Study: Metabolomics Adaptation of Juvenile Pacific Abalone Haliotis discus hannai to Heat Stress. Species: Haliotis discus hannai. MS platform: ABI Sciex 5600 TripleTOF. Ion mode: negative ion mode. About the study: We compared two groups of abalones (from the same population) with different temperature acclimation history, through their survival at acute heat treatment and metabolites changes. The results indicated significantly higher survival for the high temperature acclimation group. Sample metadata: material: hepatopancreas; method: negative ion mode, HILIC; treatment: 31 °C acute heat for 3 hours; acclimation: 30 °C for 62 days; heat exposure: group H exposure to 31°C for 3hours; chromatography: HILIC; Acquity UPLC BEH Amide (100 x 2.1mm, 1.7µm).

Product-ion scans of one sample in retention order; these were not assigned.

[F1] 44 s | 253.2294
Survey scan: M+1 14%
main peaks:
235.202

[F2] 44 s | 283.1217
main peaks:
253.213
other peaks:
96.961; 161.048; 224.096; 239.116; 253.059; 256.095; 265.254; 268.088

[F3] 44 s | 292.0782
main peaks:
79.957; 80.966; 106.980; 184.075; 228.101
other peaks:
41.997; 61.985; 86.027; 91.057; 94.980; 124.010; 141.071; 198.092; 210.087; 218.052; 226.089; 283.108; 283.269

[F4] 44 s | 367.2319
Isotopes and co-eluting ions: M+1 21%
main peaks:
79.956; 94.982; 292.059
other peaks:
57.033; 80.965; 84.011; 89.025; 91.054; 124.002; 125.018; 163.037; 207.115; 228.094; 252.167; 287.092; 293.182; 349.202

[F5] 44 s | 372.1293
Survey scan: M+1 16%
main peaks:
79.957; 80.963; 138.019; 247.012; 264.120; 300.231; 367.217
other peaks:
42.000; 58.031; 91.056; 106.984; 124.007; 139.029; 140.038; 204.000; 248.023; 276.202; 345.180

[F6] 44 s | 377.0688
main peaks:
177.017; 205.013; 241.216; 281.246; 349.052
other peaks:
79.955; 80.962; 152.994; 165.015; 191.034; 219.026; 243.031; 249.037; 259.029; 287.014; 289.029; 301.037; 329.021

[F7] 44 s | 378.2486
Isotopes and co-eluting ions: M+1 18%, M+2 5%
main peaks:
124.005; 241.214; 242.219; 350.050
other peaks:
79.960; 80.963; 91.054; 106.978; 152.995; 165.020; 166.015; 177.017; 178.017; 220.025; 255.225; 281.246; 282.248; 349.049

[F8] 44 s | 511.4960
main peaks:
255.232

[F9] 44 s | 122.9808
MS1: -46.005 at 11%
main peaks:
79.959

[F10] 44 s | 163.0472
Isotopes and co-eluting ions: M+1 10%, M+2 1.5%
main peaks:
91.056
other peaks:
79.956; 101.039; 117.033; 119.048

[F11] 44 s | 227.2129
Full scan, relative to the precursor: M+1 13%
main peaks:
209.189

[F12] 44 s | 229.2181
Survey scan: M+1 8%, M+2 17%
main peaks:
227.199
other peaks:
183.173

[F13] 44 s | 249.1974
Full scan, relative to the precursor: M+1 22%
main peaks:
59.016; 241.220
other peaks:
40.008; 61.990; 71.016; 79.959; 80.967; 83.050; 99.005; 119.978; 133.065; 169.003; 177.023; 177.169; 184.997; 205.164; 223.207; 231.171

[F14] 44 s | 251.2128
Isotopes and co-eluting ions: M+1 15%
main peaks:
79.955; 119.973
other peaks:
44.998; 45.994; 59.014; 61.990; 80.966; 85.001; 89.965; 91.054; 94.979; 122.981; 124.013; 143.065; 169.155; 179.020; 223.109; 233.189

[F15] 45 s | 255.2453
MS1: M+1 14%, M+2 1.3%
main peaks:
237.221

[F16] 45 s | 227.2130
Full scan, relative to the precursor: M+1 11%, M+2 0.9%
main peaks:
209.191

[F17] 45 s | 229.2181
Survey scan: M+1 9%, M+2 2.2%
main peaks:
227.202
other peaks:
209.195

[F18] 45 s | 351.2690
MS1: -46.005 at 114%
main peaks:
255.232; 333.241
other peaks:
59.016; 124.005; 153.091; 175.022; 251.204; 295.190; 319.223

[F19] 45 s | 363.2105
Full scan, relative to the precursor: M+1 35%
main peaks:
227.202
other peaks:
59.016; 61.987; 79.957; 80.965; 96.968; 119.982; 124.010; 149.065; 152.999; 225.185; 255.227; 319.082; 319.225; 333.241; 336.182; 345.247; 351.245

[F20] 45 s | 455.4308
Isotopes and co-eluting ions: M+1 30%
main peaks:
227.202

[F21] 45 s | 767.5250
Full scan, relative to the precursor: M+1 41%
main peaks:
227.197; 255.232; 301.213
other peaks:
152.994; 437.210

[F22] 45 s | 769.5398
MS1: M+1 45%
main peaks:
255.229; 767.487
other peaks:
152.994; 303.233

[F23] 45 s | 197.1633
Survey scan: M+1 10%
main peaks:
41.003; 42.001; 59.018; 68.998; 76.977; 79.957; 81.954; 82.962; 84.999; 94.978; 96.963; 109.067; 119.027; 122.003; 125.017; 153.965; 169.043; 178.986

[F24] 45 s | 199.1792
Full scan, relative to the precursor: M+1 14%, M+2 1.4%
main peaks:
69.034; 181.158
other peaks:
41.002; 42.000; 43.001; 44.998; 59.012; 71.016; 79.959; 81.033; 83.050; 98.009; 101.026; 111.056; 112.041; 127.011; 127.117; 179.142

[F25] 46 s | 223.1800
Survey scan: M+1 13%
main peaks:
79.956; 80.967; 133.990; 190.016
other peaks:
59.015; 69.037; 74.994; 82.030; 83.050; 94.984; 96.960; 106.039; 106.978; 109.029; 121.030; 129.056; 149.010; 205.156

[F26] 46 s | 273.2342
main peaks:
44.997; 59.014; 213.180; 227.202
other peaks:
41.998; 61.994; 67.055; 79.957; 80.966; 81.949; 84.044; 96.959; 101.009; 113.096; 119.978; 124.009; 129.054; 165.100

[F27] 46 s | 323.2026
main peaks:
227.200
other peaks:
59.013; 113.096; 305.211

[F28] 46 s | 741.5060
main peaks:
255.234; 275.201; 411.189
other peaks:
78.961; 113.019; 119.985; 135.087; 152.997; 163.037; 218.002; 253.260; 272.202; 277.216; 317.217; 344.071; 485.281; 503.245; 739.158

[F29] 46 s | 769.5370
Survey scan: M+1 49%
main peaks:
255.232; 275.196; 303.228; 741.463
other peaks:
129.060; 152.999; 253.085; 256.239; 302.219; 305.184; 439.240; 511.290; 513.259; 531.279; 535.215; 767.059

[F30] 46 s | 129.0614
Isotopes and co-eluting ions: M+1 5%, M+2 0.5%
main peaks:
67.019; 69.035; 83.053
other peaks:
41.007; 41.998; 43.019; 45.002; 51.025; 65.038; 68.030; 101.061

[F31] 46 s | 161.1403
main peaks:
43.020; 44.997; 46.998; 48.997; 56.979; 59.012; 60.992; 65.011; 66.009; 71.012; 76.970; 79.957; 80.967; 85.028; 87.013; 95.065; 97.067; 114.011

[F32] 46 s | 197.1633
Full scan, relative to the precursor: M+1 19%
main peaks:
41.016; 41.997; 45.006; 59.014; 61.989; 67.026; 69.037; 80.970; 81.956; 82.958; 95.046; 95.946; 96.960; 101.056; 119.019; 125.014; 133.034; 137.028

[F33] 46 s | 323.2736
main peaks:
161.132; 227.200; 305.209
other peaks:
59.016; 107.089; 109.070; 129.056; 151.115; 189.124; 199.136; 211.131; 223.168; 237.182; 253.180; 255.225; 261.221; 271.206; 279.221

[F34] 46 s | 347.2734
main peaks:
41.999; 44.999; 59.013; 71.051; 95.046; 107.048; 109.066; 111.047; 119.084; 129.062; 155.108; 159.083; 183.100; 197.121; 227.200; 305.207; 323.253; 329.253

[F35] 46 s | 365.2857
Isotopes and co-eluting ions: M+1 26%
main peaks:
61.990; 71.051; 129.057; 165.131; 199.132; 213.135; 279.195; 347.253
other peaks:
69.036; 85.067; 107.051; 119.972; 122.973; 127.073; 137.099; 151.076; 155.145; 163.146

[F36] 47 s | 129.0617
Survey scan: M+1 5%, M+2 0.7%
main peaks:
69.035; 83.053
other peaks:
41.007; 43.021; 45.002; 51.029; 67.018; 81.042; 101.060

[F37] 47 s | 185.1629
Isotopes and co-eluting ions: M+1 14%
main peaks:
41.007; 41.995; 43.019; 44.017; 45.997; 55.019; 57.987; 58.976; 64.004; 65.997; 69.029; 73.031; 79.019; 79.962; 82.028; 84.975; 92.029; 96.956

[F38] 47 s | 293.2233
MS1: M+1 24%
main peaks:
113.100; 195.139; 220.142; 221.155; 236.099; 249.182; 275.161
other peaks:
59.013; 71.015; 96.957; 167.105; 177.130; 183.133; 185.118; 192.108; 223.132; 231.174; 235.169

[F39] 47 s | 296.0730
main peaks:
79.956; 80.966; 124.007; 188.070; 226.053
other peaks:
59.012; 61.988; 106.979; 119.975; 121.989; 133.990; 150.020; 160.074; 161.062; 195.141; 196.137; 277.214; 278.219

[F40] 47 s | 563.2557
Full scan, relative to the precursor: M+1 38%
main peaks:
475.248; 490.194; 519.234
other peaks:
122.973; 129.054; 227.200; 317.210; 335.219; 402.175; 447.243; 449.195; 459.216; 460.228; 477.226; 492.234; 501.220; 503.201; 545.210

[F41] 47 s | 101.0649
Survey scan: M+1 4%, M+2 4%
main peaks:
41.999; 43.020; 59.016; 84.954

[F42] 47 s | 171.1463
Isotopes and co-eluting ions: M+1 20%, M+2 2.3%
main peaks:
41.004; 42.000; 44.999; 53.039; 55.020; 61.990; 69.034; 79.959; 81.033; 82.010; 83.049; 84.020; 84.951; 97.025; 109.067; 110.016; 125.023; 126.990

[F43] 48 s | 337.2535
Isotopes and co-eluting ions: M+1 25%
main peaks:
129.056; 137.097; 199.132; 279.195; 319.225
other peaks:
59.013; 61.987; 91.056; 93.039; 116.050; 116.931; 121.030; 147.047; 156.047; 162.053; 190.055; 261.180; 269.194

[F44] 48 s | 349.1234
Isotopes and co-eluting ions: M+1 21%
main peaks:
129.054
other peaks:
59.013; 337.234

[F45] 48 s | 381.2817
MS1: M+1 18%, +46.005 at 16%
main peaks:
129.054; 199.136; 295.190
other peaks:
41.996; 59.015; 61.986; 72.997; 79.955; 80.965; 119.979; 122.978; 124.007; 165.129; 181.126; 195.100; 227.161; 277.177; 279.195

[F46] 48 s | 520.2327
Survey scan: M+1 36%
main peaks:
129.056
other peaks:
61.987; 119.975; 484.316

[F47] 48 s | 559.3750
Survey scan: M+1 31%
main peaks:
129.054
other peaks:
119.975

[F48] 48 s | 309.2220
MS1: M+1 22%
main peaks:
42.002; 59.012; 61.988; 79.956; 94.979; 96.959; 101.027; 119.976; 122.978; 129.048; 171.099; 178.055; 197.115; 207.135; 225.150; 227.200; 265.085; 291.207

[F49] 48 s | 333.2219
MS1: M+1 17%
main peaks:
43.021; 57.039; 59.013; 61.986; 69.038; 73.026; 80.965; 91.058; 95.050; 97.028; 98.035; 111.081; 129.053; 167.106; 169.089; 177.122; 235.135; 309.271

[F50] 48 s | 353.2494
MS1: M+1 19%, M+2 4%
main peaks:
153.091; 199.132; 277.181; 279.192; 295.192
other peaks:
59.014; 137.096; 138.071; 151.074; 197.117; 217.160; 251.202; 306.180; 317.210; 335.229

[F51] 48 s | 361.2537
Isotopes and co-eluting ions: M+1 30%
main peaks:
129.053
other peaks:
59.014; 61.989; 98.024; 101.063; 119.976; 128.074; 130.030; 135.045; 146.081; 199.134; 215.028; 270.015; 277.179; 279.192; 295.190; 301.037; 334.191

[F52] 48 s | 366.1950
main peaks:
42.002; 61.991; 79.956; 80.965; 119.982; 129.054; 130.063; 146.059; 186.063; 194.049; 218.087; 224.178; 230.096; 244.088; 258.111; 290.105; 300.189; 348.267

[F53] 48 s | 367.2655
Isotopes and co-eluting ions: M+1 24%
main peaks:
61.984; 71.045; 81.035; 85.029; 87.039; 91.054; 97.032; 109.066; 122.970; 129.057; 135.082; 171.064; 199.130; 293.209; 309.202; 317.212; 335.216; 349.233

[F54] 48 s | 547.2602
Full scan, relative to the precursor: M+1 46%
main peaks:
61.987; 119.973; 129.053
other peaks:
58.996; 78.917; 79.961; 91.052; 94.978; 120.980; 122.972; 163.039; 164.040; 475.201; 479.232; 485.228; 488.223; 503.261; 511.316

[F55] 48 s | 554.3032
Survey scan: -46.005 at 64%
main peaks:
518.283; 554.304
other peaks:
61.990; 79.960; 80.915; 119.979; 122.983; 129.059; 163.042; 164.032; 177.038; 203.056; 223.126; 227.104; 331.158; 333.207; 427.244; 547.256

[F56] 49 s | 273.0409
main peaks:
96.960
other peaks:
59.014; 80.963; 101.027; 129.059

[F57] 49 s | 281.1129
main peaks:
41.999; 129.054
other peaks:
85.032; 96.960; 151.043; 273.030

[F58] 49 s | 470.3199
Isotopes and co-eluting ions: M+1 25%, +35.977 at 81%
main peaks:
129.057; 267.178; 285.191
other peaks:
61.984; 115.089; 151.089; 152.072; 169.096; 186.125; 201.124; 221.117; 224.172; 268.169; 277.132; 281.253; 300.190; 371.219; 438.269

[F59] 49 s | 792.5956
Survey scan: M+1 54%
main peaks:
60.993; 671.487; 689.490; 697.502; 733.484
other peaks:
59.013; 61.988; 83.015; 119.975; 175.063; 227.204; 255.230; 385.259; 413.281; 470.301; 695.492; 730.568; 742.570

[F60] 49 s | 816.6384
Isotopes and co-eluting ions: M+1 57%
main peaks:
59.013; 697.487; 715.510; 742.559; 757.518
other peaks:
60.993; 83.012; 101.023; 175.058; 253.215; 255.234; 301.218; 689.512; 695.499; 713.489; 719.481; 721.510; 733.496

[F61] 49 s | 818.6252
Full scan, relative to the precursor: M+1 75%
main peaks:
59.014; 60.994; 255.234; 301.218; 413.293; 697.502; 715.521; 717.515; 723.509; 744.571; 756.590; 757.515; 759.543
other peaks:
61.987; 175.061; 283.199; 472.366; 699.515

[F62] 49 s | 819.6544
main peaks:
59.014; 60.992; 61.988; 698.508; 716.521; 718.524; 759.523; 760.542
other peaks:
255.227; 283.203; 301.213; 302.214; 413.293; 414.290; 715.506; 717.533; 745.568; 757.576

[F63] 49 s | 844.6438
main peaks:
59.014; 60.994; 716.514; 723.520; 724.503; 741.537; 749.541; 782.600; 785.556
other peaks:
61.990; 129.057; 175.060; 281.251; 283.210; 439.305; 725.536; 743.532; 760.542

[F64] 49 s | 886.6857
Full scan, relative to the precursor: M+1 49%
main peaks:
129.056
other peaks:
827.558

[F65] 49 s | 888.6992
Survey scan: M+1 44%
main peaks:
129.056
other peaks:
130.060; 827.586; 829.589

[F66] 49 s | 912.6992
main peaks:
129.054
other peaks:
130.060; 829.597; 853.588; 888.647; 894.937

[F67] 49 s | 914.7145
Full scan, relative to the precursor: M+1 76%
main peaks:
129.054
other peaks:
122.969; 130.060; 855.601

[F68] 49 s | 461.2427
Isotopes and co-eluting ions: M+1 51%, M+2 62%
main peaks:
59.013; 129.056; 240.133; 425.237
other peaks:
61.988; 85.034; 91.037; 96.957; 99.051; 119.975; 122.976; 222.126; 223.109; 308.207; 327.219; 351.224; 393.213; 431.210

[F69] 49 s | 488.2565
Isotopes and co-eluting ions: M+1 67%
main peaks:
61.988
other peaks:
72.994; 91.042; 92.016; 119.979; 122.972; 124.012; 129.056; 130.059; 138.956; 170.042; 191.032; 234.072; 241.004; 256.230; 295.258; 296.057; 353.223

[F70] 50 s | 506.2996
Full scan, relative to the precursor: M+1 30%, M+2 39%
main peaks:
61.988; 119.978; 129.056; 285.189; 470.304
other peaks:
130.062; 179.074; 216.050; 218.006; 282.027; 294.006; 299.190; 318.132; 341.007; 354.201; 364.154; 440.171; 446.263

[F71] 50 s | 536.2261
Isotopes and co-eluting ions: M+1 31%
main peaks:
129.054
other peaks:
61.990; 119.975; 518.193; 536.233

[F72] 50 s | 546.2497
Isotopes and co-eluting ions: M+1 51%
main peaks:
119.975
other peaks:
61.988; 79.959; 89.965; 92.930; 106.964; 122.975; 129.051; 199.047; 360.033; 386.153; 408.195; 415.246; 418.224; 500.119; 502.256; 503.207; 536.250

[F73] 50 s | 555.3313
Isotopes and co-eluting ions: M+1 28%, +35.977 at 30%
main peaks:
129.054
other peaks:
61.994; 91.056; 113.025; 119.981; 122.976; 130.059; 202.012; 219.012; 223.105; 240.133; 311.160; 359.188; 425.234; 487.206; 493.076; 495.213; 519.301

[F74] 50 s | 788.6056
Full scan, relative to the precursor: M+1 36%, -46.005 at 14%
main peaks:
59.014; 61.987; 119.976; 129.056; 425.231; 669.493; 687.491; 729.478
other peaks:
227.189; 315.198; 334.096; 511.272; 555.082; 555.247; 714.506; 728.431; 734.466; 744.463
